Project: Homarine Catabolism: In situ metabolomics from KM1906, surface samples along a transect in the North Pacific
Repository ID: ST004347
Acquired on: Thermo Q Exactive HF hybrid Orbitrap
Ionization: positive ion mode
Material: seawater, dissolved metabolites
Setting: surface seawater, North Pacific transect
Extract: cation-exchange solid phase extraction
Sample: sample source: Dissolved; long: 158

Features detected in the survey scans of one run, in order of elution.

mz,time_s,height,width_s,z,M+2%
110.060,757,1.7e4,53,-,-
572.911,757,1.7e4,9,-,-
190.057,758,4.4e4,15,-,-
99.067,758,2.2e4,86,-,-
383.010,758,1.7e4,6,-,-
140.107,758,1.5e4,42,-,-
172.024,759,4.0e4,12,-,-
215.988,759,2.6e4,14,-,-
82.053,759,2.3e4,48,-,-
127.087,759,1.5e4,24,-,-
278.969,760,2.6e4,11,-,-
273.986,760,1.8e4,9,-,-
258.021,761,2.7e4,12,-,-
236.039,761,1.6e4,15,-,-
232.968,761,1.6e4,10,-,-
66.035,761,1.6e4,94,-,-
183.102,761,1.6e4,17,-,-
293.031,761,2.1e4,11,-,-
158.096,761,1.7e4,10,-,-
280.003,762,1.6e4,11,-,-
178.123,762,1.5e4,24,-,-
212.056,763,3.4e4,11,-,-
358.877,763,2.0e4,54,-,-
378.863,764,3.6e4,66,-,-
158.118,764,1.6e4,36,-,-
202.180,765,1.5e4,10,-,-
203.956,766,6.8e4,94,-,-
322.867,766,1.8e4,40,-,-
183.040,766,1.8e4,8,-,-
140.959,767,7.5e4,96,-,-
278.995,767,1.5e4,56,-,-
301.885,767,1.5e4,54,-,-
96.958,768,6.5e4,99,-,-
397.020,768,1.5e4,19,-,-
357.880,769,1.8e4,62,-,-
300.977,769,1.7e4,46,-,-
124.042,769,1.5e4,14,-,-
71.050,770,1.7e4,44,-,-
95.019,771,2.1e4,121,-,-
356.881,772,7.6e4,71,-,-
106.972,772,2.3e4,102,-,-
375.887,772,2.2e4,53,-,-
143.011,772,1.5e4,59,-,-
122.007,773,3.2e4,100,-,-
380.859,773,1.7e4,47,-,-
275.928,774,3.7e4,68,-,-
314.147,774,1.6e4,40,-,-
212.165,774,1.6e4,21,-,-
314.886,775,2.5e4,23,-,-
438.830,775,2.2e4,47,-,-
315.921,776,3.5e4,57,-,-
151.097,776,1.8e4,45,-,-
188.128,776,1.5e4,66,-,-
470.938,776,1.4e4,21,-,-
353.906,777,2.4e4,43,-,-
93.045,777,2.0e4,150,-,-
139.050,777,1.6e4,45,-,-
318.028,777,1.5e4,13,-,-
300.885,777,7.2e4,73,-,-
416.847,777,2.5e4,39,-,-
212.033,777,1.8e4,27,-,-
296.918,778,2.1e4,64,-,-
89.108,779,6.7e4,78,-,-
274.894,779,2.9e4,70,-,-
280.900,779,2.9e4,59,-,-
338.870,779,2.8e4,71,-,-
185.154,779,1.7e4,24,-,-
111.117,779,1.5e4,117,-,-
173.081,779,1.5e4,16,-,-
60.058,780,4.4e4,6,-,-
136.076,780,1.6e4,38,-,-
202.144,781,1.7e4,11,-,-
280.163,781,1.5e4,14,-,-
240.919,782,5.5e4,87,-,-
234.918,783,7.6e4,92,-,-
316.955,783,2.0e4,61,-,-
78.956,786,3.3e4,77,-,-
100.040,787,1.6e4,83,-,-
155.118,787,1.5e4,14,-,-
172.097,788,1.5e4,44,-,-
98.061,788,1.5e4,25,-,-
384.403,790,2.0e4,22,-,-
76.076,790,1.6e4,24,-,-
552.871,791,3.1e4,92,-,-
191.988,791,1.6e4,9,-,-
175.054,792,1.6e4,37,-,-
119.086,792,1.6e4,9,-,-
474.894,793,8.1e4,97,-,-
422.870,793,4.3e4,91,-,-
212.212,793,1.8e4,22,-,-
66.035,793,1.6e4,25,-,-
95.019,793,1.6e4,28,-,-
185.154,793,1.5e4,9,-,-
478.866,794,6.6e4,92,-,-
452.881,794,2.2e4,24,-,-
476.891,794,1.8e4,84,-,-
211.097,794,1.7e4,25,-,-
268.893,795,3.3e4,93,-,-
210.197,795,2.1e4,40,-,-
202.180,796,1.5e4,31,-,-
